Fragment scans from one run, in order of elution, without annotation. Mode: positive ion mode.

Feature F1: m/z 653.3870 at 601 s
#MZ|rel. int.
203.071|0.03
224.148|0.03
241.219|0.03
255.101|0.03
267.120|0.05
268.169|0.03
269.177|0.04
310.072|0.04
311.115|0.03
338.098|0.11
340.120|0.06
390.102|0.06
403.193|0.09
409.255|0.06
413.177|0.16
420.149|0.12
427.224|0.05
449.288|0.05
453.211|0.05
637.308|0.04
651.308|0.37
653.387|1.00

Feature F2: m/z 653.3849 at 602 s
#MZ|rel. int.
227.088|0.03
241.217|0.06
267.122|0.03
282.181|0.02
310.111|0.03
338.107|0.04
339.110|0.02
340.118|0.06
390.096|0.03
413.178|0.15
414.183|0.03
420.146|0.03
421.148|0.03
427.235|0.03
428.222|0.03
449.292|0.04
451.153|0.02
466.181|0.02
587.238|0.02
605.263|0.03
651.307|0.29
653.387|1.00

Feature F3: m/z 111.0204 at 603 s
#MZ|rel. int.
81.015|0.15
88.003|0.12
88.023|0.17
89.935|0.06
96.010|0.13
97.011|1.00
97.032|0.14
98.008|0.15
100.014|0.26
106.013|0.86
106.141|0.12
107.014|0.52
109.017|0.30

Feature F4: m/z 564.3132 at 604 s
#MZ|rel. int.
168.078|0.08
182.085|0.10
184.108|0.23
194.062|0.09
208.112|0.08
211.078|0.10
231.067|0.11
236.110|0.13
239.074|0.08
241.057|0.09
245.085|0.12
259.100|0.16
271.097|0.12
272.101|0.09
286.120|0.08
297.110|0.10
313.144|1.00
314.144|0.24
327.155|0.08
337.111|0.08
541.285|0.13
564.312|0.71

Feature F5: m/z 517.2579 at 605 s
#MZ|rel. int.
175.037|0.04
181.092|0.03
195.061|0.03
219.092|0.05
220.117|0.03
229.090|0.04
234.128|0.08
235.130|0.03
250.161|0.48
251.163|0.14
259.099|0.04
265.117|0.03
281.119|0.03
389.200|0.03
389.757|0.03
404.150|0.03
419.223|0.03
440.775|0.03
514.195|0.05
514.242|0.19
515.246|0.07
517.257|1.00

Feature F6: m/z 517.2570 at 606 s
#MZ|rel. int.
121.102|0.05
195.106|0.10
205.085|0.05
208.116|0.06
220.118|0.11
234.129|0.27
235.102|0.05
235.136|0.09
250.082|0.05
250.159|0.61
251.162|0.17
252.175|0.07
252.204|0.06
266.086|0.06
274.151|0.05
298.117|0.06
321.214|0.08
415.193|0.14
514.239|0.08
515.327|0.07
515.411|0.07
517.257|1.00

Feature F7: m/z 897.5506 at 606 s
#MZ|rel. int.
185.135|0.01
250.155|0.02
314.151|0.01
402.236|0.01
403.189|0.03
403.283|1.00
404.286|0.20
404.359|0.01
405.287|0.03
405.315|0.02
416.202|0.01
473.268|0.01
513.192|0.01
514.243|0.03
515.237|0.02
517.180|0.02
517.257|0.66
518.260|0.16
519.266|0.05

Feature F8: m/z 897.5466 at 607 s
#MZ|rel. int.
242.146|0.01
250.163|0.02
254.095|0.01
296.164|0.02
381.212|0.01
403.199|0.02
403.283|1.00
404.286|0.22
405.229|0.02
405.287|0.05
415.191|0.03
419.246|0.03
514.234|0.04
515.190|0.01
517.256|0.66
518.258|0.29
518.332|0.02
519.260|0.04
535.267|0.02
558.282|0.02
704.422|0.01
704.899|0.02

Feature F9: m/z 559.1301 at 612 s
#MZ|rel. int.
91.055|0.03
115.977|0.02
215.184|0.02
223.063|0.04
225.071|0.02
227.041|0.03
285.026|0.02
287.007|0.02
294.974|0.02
299.068|0.02
313.156|0.02
355.070|0.02
356.075|0.02
372.108|0.02
373.095|0.05
374.102|0.02
409.847|0.02
473.150|0.02
497.216|0.02
535.731|0.02
557.315|0.03
559.131|1.00

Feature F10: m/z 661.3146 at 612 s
#MZ|rel. int.
196.113|0.08
259.100|0.02
265.084|0.05
266.154|0.02
267.137|0.02
306.147|0.11
337.104|0.02
351.157|0.18
352.162|0.05
375.253|0.09
376.252|0.04
381.206|0.07
403.283|0.06
404.286|0.04
419.220|0.69
420.188|0.02
420.226|0.21
421.225|0.04
658.412|0.20
658.513|0.02
659.415|0.05
661.314|1.00

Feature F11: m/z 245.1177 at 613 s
#MZ|rel. int.
147.042|0.07
159.088|0.07
169.067|0.14
170.072|0.07
174.908|0.08
187.035|0.09
189.056|0.37
197.065|0.09
197.097|0.08
200.132|0.11
202.052|0.08
202.144|0.09
203.141|0.07
209.059|0.07
210.069|0.09
217.087|0.07
219.943|0.10
221.011|0.07
221.145|0.19
228.139|0.08
229.086|0.12
245.116|1.00

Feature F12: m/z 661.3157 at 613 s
#MZ|rel. int.
121.031|0.02
175.042|0.03
196.113|0.03
265.081|0.09
266.158|0.03
306.146|0.07
337.106|0.06
351.095|0.02
351.157|0.23
352.165|0.04
381.206|0.05
382.222|0.02
385.123|0.03
403.272|0.04
419.160|0.05
419.220|0.99
420.226|0.34
421.233|0.05
593.302|0.02
658.295|0.03
658.411|0.06
661.316|1.00

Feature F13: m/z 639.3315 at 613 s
#MZ|rel. int.
121.028|1.00
147.115|0.12
177.058|0.09
181.091|0.09
189.055|0.37
196.114|0.09
201.133|0.08
203.074|0.08
243.102|0.46
245.078|0.28
267.106|0.14
281.119|0.08
351.085|0.08
381.298|0.11
397.234|0.12
535.249|0.20
553.271|0.18
554.264|0.10
571.266|0.23
603.312|0.15
621.314|0.21
639.332|0.38

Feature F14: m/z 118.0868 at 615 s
#MZ|rel. int.
76.930|0.14
118.087|1.00

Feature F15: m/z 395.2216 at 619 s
#MZ|rel. int.
95.087|0.04
208.123|0.04
213.098|0.05
245.033|0.04
260.272|0.05
281.114|0.06
296.128|0.05
297.154|0.06
303.052|0.09
308.141|0.06
327.149|0.07
353.115|0.05
353.175|0.14
365.176|0.14
367.235|0.08
368.873|0.05
372.207|0.06
379.196|0.07
390.831|0.05
393.142|0.07
393.210|0.12
395.226|1.00

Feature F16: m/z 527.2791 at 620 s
#MZ|rel. int.
119.096|0.02
161.131|0.04
179.089|0.02
189.056|0.04
190.917|0.02
201.169|0.02
232.134|0.02
239.067|0.02
243.041|0.03
255.110|0.02
305.128|0.02
364.158|0.02
365.134|0.17
406.841|0.02
425.209|0.26
426.212|0.08
427.209|0.03
465.697|0.02
475.121|0.02
485.806|0.02
525.356|0.02
527.277|1.00

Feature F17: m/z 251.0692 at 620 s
#MZ|rel. int.
105.070|0.10
152.976|0.11
155.000|0.12
173.005|0.11
175.133|0.12
177.066|0.15
181.780|0.10
183.034|0.13
192.928|0.12
194.065|0.11
195.106|0.16
197.112|0.14
209.138|0.11
215.100|0.18
215.127|1.00
219.108|0.11
224.132|0.17
227.144|0.23
229.109|0.14
234.133|0.32
236.146|0.18
242.101|0.16

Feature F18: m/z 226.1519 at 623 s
#MZ|rel. int.
90.974|0.22
114.051|0.25
117.973|0.20
121.029|0.21
130.073|0.21
141.978|0.22
160.944|0.23
161.959|0.25
170.055|0.21
174.905|0.32
175.042|0.82
184.209|0.30
187.035|0.47
189.053|0.36
197.118|0.25
201.962|0.20
203.073|0.34
205.034|0.24
207.189|0.20
211.079|0.62
213.055|0.29
214.062|1.00

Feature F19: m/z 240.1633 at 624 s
#MZ|rel. int.
81.068|0.08
83.082|0.06
85.102|0.04
97.097|0.05
98.981|0.04
109.101|0.06
111.114|0.08
131.003|0.29
140.989|0.04
147.023|0.05
149.013|0.38
160.087|0.04
167.023|0.28
169.216|0.04
171.078|0.04
190.035|0.04
208.141|0.09
217.147|0.50
217.767|0.08
218.149|0.05
226.152|1.00
238.167|0.04

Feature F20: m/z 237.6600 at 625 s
#MZ|rel. int.
81.071|0.07
85.100|0.11
95.085|0.04
113.132|0.04
116.984|0.06
131.002|0.32
149.015|0.20
167.006|0.06
167.030|0.08
173.130|0.04
185.031|0.05
190.983|0.05
200.049|0.07
208.145|0.13
212.074|0.05
217.148|0.31
225.098|0.06
226.151|1.00
227.977|0.04
228.069|0.07
228.908|0.02
228.960|0.03

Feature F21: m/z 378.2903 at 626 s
#MZ|rel. int.
95.085|0.04
112.028|0.09
121.028|0.25
131.002|0.04
167.020|0.05
223.053|0.07
245.161|0.08
259.102|0.03
267.268|0.12
311.166|0.08
313.144|0.05
325.149|0.16
341.238|0.16
341.305|0.16
342.254|0.04
342.308|0.08
358.992|0.03
359.250|0.14
359.321|0.11
360.243|0.04
360.324|0.05
378.289|1.00

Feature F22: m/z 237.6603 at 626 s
#MZ|rel. int.
83.085|0.16
109.098|0.16
131.003|0.27
137.130|0.18
149.015|0.35
157.090|0.08
161.142|0.10
167.023|0.48
208.142|0.10
210.919|0.08
212.047|0.11
213.055|0.06
217.148|1.00
220.115|0.05
226.152|0.79
228.096|0.05

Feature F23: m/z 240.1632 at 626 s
#MZ|rel. int.
76.986|0.07
81.070|0.04
81.980|0.07
85.099|0.05
112.030|0.06
131.003|0.42
137.012|0.04
148.988|0.07
149.014|0.44
155.058|0.06
167.028|0.16
173.056|0.04
174.901|0.07
185.026|0.04
187.046|0.04
189.056|0.05
190.922|0.05
208.145|0.27
217.147|0.54
226.152|1.00
233.157|0.05
238.157|0.04

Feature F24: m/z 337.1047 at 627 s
#MZ|rel. int.
145.103|0.12
159.036|0.09
171.078|0.08
177.047|0.09
201.054|0.08
215.928|0.08
226.002|0.08
237.998|0.07
244.884|0.05
250.150|0.08
251.898|0.06
254.180|0.07
258.028|0.06
270.895|0.11
303.125|0.06
312.926|0.10
315.199|0.07
317.915|0.06
332.828|0.07
334.081|0.09
335.251|0.07
337.104|1.00

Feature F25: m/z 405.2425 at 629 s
#MZ|rel. int.
189.057|0.03
199.075|0.03
203.070|0.02
211.078|0.04
213.055|0.03
227.071|0.09
243.103|0.45
244.108|0.11
245.119|0.02
252.114|0.02
267.110|0.02
283.055|0.02
311.181|0.02
313.670|0.02
335.121|0.02
357.751|0.02
367.298|0.02
373.232|0.03
376.395|0.02
403.189|0.03
403.222|0.02
405.243|1.00

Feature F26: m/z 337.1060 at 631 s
#MZ|rel. int.
137.130|0.11
147.113|0.11
149.137|0.09
160.031|0.11
172.033|0.08
189.127|0.12
210.051|0.10
229.088|0.05
248.013|0.06
253.135|0.07
255.076|0.14
271.890|0.08
296.076|0.06
297.894|0.07
305.097|0.12
331.229|0.09
333.866|0.13
337.104|1.00

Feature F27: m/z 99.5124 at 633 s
#MZ|rel. int.
79.013|0.30
88.004|0.59
97.008|0.90
99.514|1.00

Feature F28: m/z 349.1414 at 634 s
#MZ|rel. int.
109.067|0.09
152.986|0.13
184.074|0.10
187.040|0.09
205.056|0.10
208.202|0.05
214.056|0.07
229.056|0.09
229.088|0.09
239.089|0.11
244.939|0.07
245.083|0.07
259.102|0.11
267.888|0.07
323.938|0.16
326.160|0.07
349.142|1.00

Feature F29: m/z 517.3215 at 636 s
#MZ|rel. int.
185.066|0.03
219.811|0.03
220.113|0.07
221.119|0.03
234.126|0.12
235.134|0.13
236.142|0.14
238.168|0.04
250.160|1.00
251.163|0.23
252.175|0.07
260.144|0.03
266.152|0.08
322.146|0.03
431.242|0.04
444.759|0.03
445.261|0.10
447.282|0.03
448.280|0.03
449.270|0.03
515.304|0.09
517.321|0.35

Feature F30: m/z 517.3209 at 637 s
#MZ|rel. int.
133.100|0.03
168.081|0.03
208.114|0.03
220.110|0.08
223.142|0.02
233.130|0.02
234.130|0.15
235.135|0.11
236.142|0.03
250.076|0.02
250.107|0.05
250.160|1.00
251.162|0.25
252.175|0.04
259.088|0.04
266.161|0.02
362.166|0.02
400.241|0.02
445.257|0.05
515.306|0.06
515.815|0.03
517.324|0.20

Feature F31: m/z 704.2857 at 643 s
#MZ|rel. int.
83.083|0.04
185.123|0.04
261.061|0.04
317.116|0.04
324.085|0.34
386.715|0.04
403.188|1.00
404.197|0.18
405.201|0.15
406.205|0.04
421.197|0.04
444.208|0.05
495.189|0.04
503.283|0.04
516.164|0.04
543.270|0.04
574.484|0.11
575.496|0.11
576.506|0.06
696.607|0.04
702.511|0.05
704.285|0.66

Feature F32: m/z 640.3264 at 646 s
#MZ|rel. int.
119.090|0.07
121.029|0.20
163.149|0.11
166.050|0.82
175.038|0.11
181.091|0.10
182.098|0.09
184.115|0.08
187.043|0.12
203.070|0.37
204.073|0.10
234.120|0.09
259.111|0.10
266.118|0.09
266.153|0.22
278.160|0.09
284.164|0.15
396.253|0.72
397.255|0.15
405.308|0.08
410.821|0.08
640.329|1.00

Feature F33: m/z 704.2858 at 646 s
#MZ|rel. int.
79.055|0.10
81.067|0.09
107.052|0.11
129.099|0.10
159.117|0.09
204.191|0.10
317.188|0.09
324.079|0.25
336.233|0.09
354.178|0.09
403.190|1.00
441.398|0.10
444.212|0.19
458.192|0.10
463.364|0.12
566.750|0.09
573.763|0.09
574.496|0.23
575.506|0.59
576.500|0.14
577.522|0.14
704.286|0.53

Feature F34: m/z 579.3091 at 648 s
#MZ|rel. int.
147.048|0.02
189.054|0.01
239.025|0.01
246.085|0.01
265.083|0.12
266.088|0.02
267.099|0.01
293.104|0.01
329.131|0.01
337.214|0.02
339.183|0.01
358.873|0.01
406.321|0.01
408.827|0.01
419.184|0.01
461.268|0.01
522.199|0.01
535.272|0.01
541.325|0.01
557.252|0.01
571.248|0.01
579.308|1.00

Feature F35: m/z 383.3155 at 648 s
#MZ|rel. int.
83.085|0.24
97.102|0.11
126.076|0.14
127.039|0.17
147.118|0.15
148.118|0.10
155.076|0.11
209.080|0.11
217.156|0.11
253.190|0.15
254.096|0.12
257.084|0.13
269.089|0.11
275.073|0.12
313.143|0.46
319.267|1.00
332.045|0.12
337.203|0.12
337.277|0.52
344.225|0.12
380.152|0.12
381.207|0.17

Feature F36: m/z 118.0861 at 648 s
#MZ|rel. int.
116.970|0.20
117.929|0.05
117.943|0.06
117.961|0.13
117.982|0.11
118.085|1.00

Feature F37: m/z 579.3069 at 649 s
#MZ|rel. int.
95.084|0.01
181.055|0.01
229.077|0.01
252.187|0.01
265.083|0.12
266.093|0.03
281.112|0.01
295.012|0.01
326.993|0.01
337.216|0.03
349.141|0.02
405.206|0.01
419.181|0.02
423.070|0.01
461.133|0.01
477.302|0.01
523.296|0.01
537.669|0.01
541.332|0.01
576.512|0.01
577.361|0.01
579.310|1.00

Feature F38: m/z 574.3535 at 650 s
#MZ|rel. int.
109.103|0.16
111.087|0.16
189.059|0.15
221.847|0.15
249.127|0.15
267.104|0.20
271.208|0.18
279.095|0.32
281.108|0.14
305.116|0.25
317.115|0.30
318.855|0.14
345.253|0.18
349.148|0.21
374.202|0.16
396.250|0.15
512.290|0.15
521.299|0.17
539.320|1.00
540.311|0.31
557.325|0.26
571.724|0.15

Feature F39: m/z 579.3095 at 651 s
#MZ|rel. int.
82.950|0.05
84.083|0.04
120.987|0.04
121.027|0.03
126.119|0.03
134.157|0.03
243.090|0.03
251.068|0.03
265.081|0.18
268.168|0.05
269.071|0.04
297.133|0.03
331.271|0.04
337.215|0.04
338.300|0.03
339.108|0.05
349.150|0.18
350.141|0.04
471.126|0.04
561.286|0.04
577.345|0.06
579.308|1.00

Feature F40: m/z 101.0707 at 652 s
#MZ|rel. int.
88.014|0.09
97.010|0.06
97.027|0.14
98.008|0.09
101.072|1.00

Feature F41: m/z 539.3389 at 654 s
#MZ|rel. int.
121.029|1.00
122.032|0.13
189.066|0.02
189.090|0.16
191.062|0.02
196.113|0.05
201.140|0.02
242.104|0.02
258.784|0.02
263.070|0.02
265.144|0.02
281.079|0.11
282.289|0.03
333.037|0.02
333.246|0.05
353.043|0.02
407.259|0.04
438.198|0.03
495.252|0.11
496.253|0.09
534.080|0.02
537.302|0.02

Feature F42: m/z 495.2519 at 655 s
#MZ|rel. int.
83.082|0.02
135.123|0.03
181.087|0.02
235.133|0.02
251.063|0.03
252.180|0.02
265.086|0.04
266.088|0.02
267.100|0.05
335.035|0.02
335.084|0.03
335.126|0.54
336.133|0.14
388.748|0.02
394.318|0.02
406.281|0.02
429.274|0.03
447.279|0.02
461.295|0.02
473.688|0.02
492.740|0.02
495.251|1.00

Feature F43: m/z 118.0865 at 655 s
#MZ|rel. int.
98.975|0.04
118.087|1.00

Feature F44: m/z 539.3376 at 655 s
#MZ|rel. int.
121.029|0.93
189.053|0.06
189.093|0.42
203.185|0.05
210.109|0.05
222.135|0.06
238.175|0.07
257.076|0.07
281.079|0.23
282.291|0.06
289.250|0.06
300.237|0.09
335.125|0.30
336.130|0.12
395.326|0.06
483.421|0.06
495.125|0.11
495.253|1.00
495.826|0.08
496.260|0.55
497.265|0.12
521.337|0.07

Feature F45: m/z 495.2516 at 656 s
#MZ|rel. int.
83.085|0.03
139.154|0.01
168.079|0.01
181.093|0.02
193.107|0.01
196.108|0.01
224.109|0.01
242.114|0.01
266.094|0.01
287.822|0.01
293.069|0.01
311.273|0.01
324.948|0.01
333.025|0.01
335.063|0.02
335.127|0.31
336.133|0.16
353.131|0.02
376.142|0.01
377.175|0.02
493.167|0.01
495.252|1.00

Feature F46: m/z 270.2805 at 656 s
#MZ|rel. int.
85.100|0.08
134.015|0.08
227.224|0.10
246.932|0.05
263.942|0.06
270.281|1.00

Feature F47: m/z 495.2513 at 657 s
#MZ|rel. int.
133.098|0.02
133.931|0.01
156.042|0.01
200.940|0.02
213.055|0.02
216.967|0.01
222.912|0.01
250.161|0.01
284.100|0.01
297.095|0.03
307.155|0.02
313.835|0.01
335.078|0.01
335.128|0.33
336.130|0.07
337.130|0.01
353.111|0.02
442.390|0.02
472.842|0.01
482.667|0.02
493.217|0.01
495.253|1.00

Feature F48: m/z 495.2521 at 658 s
#MZ|rel. int.
80.938|0.02
80.952|0.03
203.040|0.02
251.066|0.03
265.082|0.03
266.930|0.02
267.095|0.06
287.857|0.02
294.988|0.03
308.115|0.03
313.144|0.03
335.125|0.21
336.134|0.04
355.130|0.02
366.157|0.03
392.208|0.02
393.189|0.03
405.281|0.03
449.262|0.04
462.086|0.02
492.712|0.02
495.253|1.00

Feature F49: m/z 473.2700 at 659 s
#MZ|rel. int.
81.071|0.04
161.135|0.11
163.149|0.04
187.076|0.04
215.042|0.10
217.053|0.05
229.057|0.05
229.087|0.07
245.085|0.07
257.085|0.06
259.094|0.04
271.095|0.08
313.141|1.00
314.143|0.08
323.132|0.05
383.675|0.05
417.206|0.13
432.020|0.05
471.190|0.07
471.251|0.64
471.454|0.05
473.267|0.54

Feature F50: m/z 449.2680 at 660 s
#MZ|rel. int.
119.087|0.08
121.098|0.08
147.119|0.11
161.139|0.07
173.062|0.09
203.036|0.09
217.054|0.13
247.100|0.07
257.080|0.10
259.095|0.08
282.083|0.07
313.014|0.06
313.146|1.00
314.146|0.15
344.813|0.07
351.149|0.07
392.978|0.07
393.143|0.08
393.207|0.42
423.822|0.07
429.353|0.07
449.269|0.69

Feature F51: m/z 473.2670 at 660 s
#MZ|rel. int.
161.130|0.09
182.080|0.03
201.055|0.05
203.034|0.05
215.071|0.03
229.091|0.06
230.054|0.03
257.082|0.16
258.078|0.08
258.993|0.03
259.100|0.13
271.095|0.09
272.112|0.03
313.144|1.00
314.148|0.19
335.138|0.03
417.202|0.09
439.755|0.03
471.184|0.03
471.250|0.27
471.316|0.04
473.271|0.56

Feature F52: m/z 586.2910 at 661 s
#MZ|rel. int.
112.075|0.04
229.088|0.07
233.118|0.04
285.110|0.04
325.228|0.04
341.236|0.05
341.423|0.04
345.218|0.04
381.170|0.06
397.145|0.04
402.867|0.06
403.190|0.47
404.160|0.07
404.192|0.12
459.271|0.05
511.299|0.05
558.712|0.05
560.931|0.04
569.429|0.09
570.572|0.04
577.517|0.05
586.294|1.00

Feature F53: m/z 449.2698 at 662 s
#MZ|rel. int.
83.084|0.06
85.102|0.08
117.069|0.06
128.064|0.07
147.116|0.10
165.096|0.16
169.052|0.06
173.059|0.07
192.092|0.06
229.087|0.07
257.088|0.07
259.096|0.14
271.095|0.16
313.145|1.00
314.147|0.19
351.160|0.10
359.255|0.14
385.690|0.06
393.169|0.08
393.210|0.37
417.685|0.07
428.983|0.07

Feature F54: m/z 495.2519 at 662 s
#MZ|rel. int.
215.033|0.01
259.096|0.03
265.083|0.02
267.092|0.02
285.112|0.01
307.018|0.01
311.074|0.01
313.144|0.03
331.127|0.01
335.127|0.59
336.053|0.01
336.131|0.07
337.130|0.03
341.365|0.01
353.149|0.02
393.206|0.02
416.197|0.01
423.169|0.01
449.281|0.01
470.191|0.01
477.222|0.02
495.253|1.00

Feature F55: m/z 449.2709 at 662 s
#MZ|rel. int.
147.118|0.06
165.091|0.21
203.035|0.06
204.973|0.06
215.034|0.14
217.050|0.11
225.134|0.06
229.105|0.06
243.070|0.07
245.080|0.10
259.096|0.29
271.089|0.12
282.198|0.06
285.114|0.11
313.147|1.00
314.151|0.39
325.144|0.06
337.146|0.09
351.156|0.06
359.250|0.08
393.212|0.58
449.273|0.75

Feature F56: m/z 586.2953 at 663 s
#MZ|rel. int.
105.069|0.13
115.970|0.19
142.015|0.14
229.167|0.13
243.088|0.11
243.164|0.11
252.165|0.10
259.096|0.13
267.965|0.14
283.103|0.11
302.174|0.10
341.237|0.10
403.188|0.77
404.193|0.18
448.225|0.14
470.025|0.12
509.129|0.10
524.781|0.14
527.312|0.10
574.152|0.11
584.307|0.15
586.293|1.00

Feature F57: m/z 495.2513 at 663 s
#MZ|rel. int.
235.986|0.01
238.236|0.03
245.080|0.02
258.083|0.01
260.092|0.01
265.089|0.01
267.098|0.02
267.155|0.01
271.092|0.02
297.102|0.03
314.167|0.02
315.089|0.01
335.125|0.57
336.131|0.12
337.127|0.02
340.137|0.02
359.279|0.01
378.795|0.01
393.221|0.03
449.267|0.06
459.817|0.01
495.251|1.00

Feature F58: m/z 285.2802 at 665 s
#MZ|rel. int.
85.099|0.09
89.062|0.16
97.100|0.07
103.074|0.11
139.108|0.07
158.099|0.09
173.155|0.10
202.120|0.06
210.887|0.12
214.090|0.07
215.190|0.07
215.890|0.07
228.111|0.08
228.896|0.07
230.885|0.07
235.896|0.07
246.907|0.14
253.130|0.08
256.900|0.15
267.133|0.07
279.906|0.12
285.281|1.00

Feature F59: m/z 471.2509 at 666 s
#MZ|rel. int.
137.091|0.02
159.042|0.03
164.158|0.03
170.005|0.03
221.063|0.03
227.063|0.03
259.945|0.03
293.068|0.02
313.145|0.05
328.991|0.04
335.079|0.04
335.126|0.15
337.136|0.03
359.712|0.05
371.781|0.04
373.053|0.03
388.872|0.03
448.004|0.03
448.754|0.02
455.700|0.03
469.275|0.06
471.248|1.00

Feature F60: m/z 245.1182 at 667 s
#MZ|rel. int.
86.095|0.09
115.969|0.08
131.049|0.15
132.052|0.11
150.033|0.08
162.105|0.12
171.075|0.08
175.012|0.08
189.056|0.09
190.069|0.16
194.151|0.22
201.136|0.10
203.067|0.09
210.076|0.11
212.145|0.08
220.903|0.10
221.142|0.11
227.235|0.09
229.084|0.15
236.088|0.14
243.284|0.09
245.119|1.00

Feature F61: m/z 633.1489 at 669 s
#MZ|rel. int.
220.116|0.03
223.067|0.04
234.124|0.04
236.140|0.03
250.162|0.10
251.161|0.04
252.172|0.04
301.064|0.06
310.107|0.15
324.125|0.03
338.101|0.46
339.104|0.07
340.120|0.03
372.104|0.04
373.085|0.04
390.129|0.03
587.256|0.25
588.249|0.11
589.264|0.30
590.273|0.08
591.276|0.05
633.149|1.00

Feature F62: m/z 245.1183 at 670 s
#MZ|rel. int.
124.088|0.03
131.050|0.04
132.051|0.09
149.083|0.04
156.890|0.04
157.106|0.04
162.906|0.04
169.076|0.03
177.052|0.04
189.054|0.14
190.062|0.03
202.061|0.04
203.038|0.04
203.080|0.05
212.101|0.05
212.145|0.03
213.147|0.04
221.137|0.04
227.062|0.03
229.089|0.03
235.134|0.05
245.119|1.00

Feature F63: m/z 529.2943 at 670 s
#MZ|rel. int.
177.008|0.05
180.136|0.07
215.034|0.08
217.049|0.07
222.105|0.05
229.087|0.07
257.075|0.13
258.088|0.07
259.105|0.06
271.100|0.13
313.143|1.00
314.146|0.10
339.124|0.06
353.142|0.08
354.136|0.05
405.163|0.05
448.974|0.05
473.178|0.05
473.235|0.62
474.270|0.05
475.235|0.06
529.296|0.68

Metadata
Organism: Citrus sinensis
Mass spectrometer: maXis 4G
Study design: Citrus trees in groves affected by huanglongbing (HLB, citrus greening) were sampled for leaves, roots and budwood, and extracted with ethanol for untargeted metabolomics. The design compares tissues and disease ratings across rootstocks, scions and groves.
Preparation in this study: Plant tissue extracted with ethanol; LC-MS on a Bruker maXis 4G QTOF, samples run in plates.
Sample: genotype: rootstock: Sour Orange; strain: Parson Brown; material: Roots; health: Sick; hlb disease rating: 4
Title: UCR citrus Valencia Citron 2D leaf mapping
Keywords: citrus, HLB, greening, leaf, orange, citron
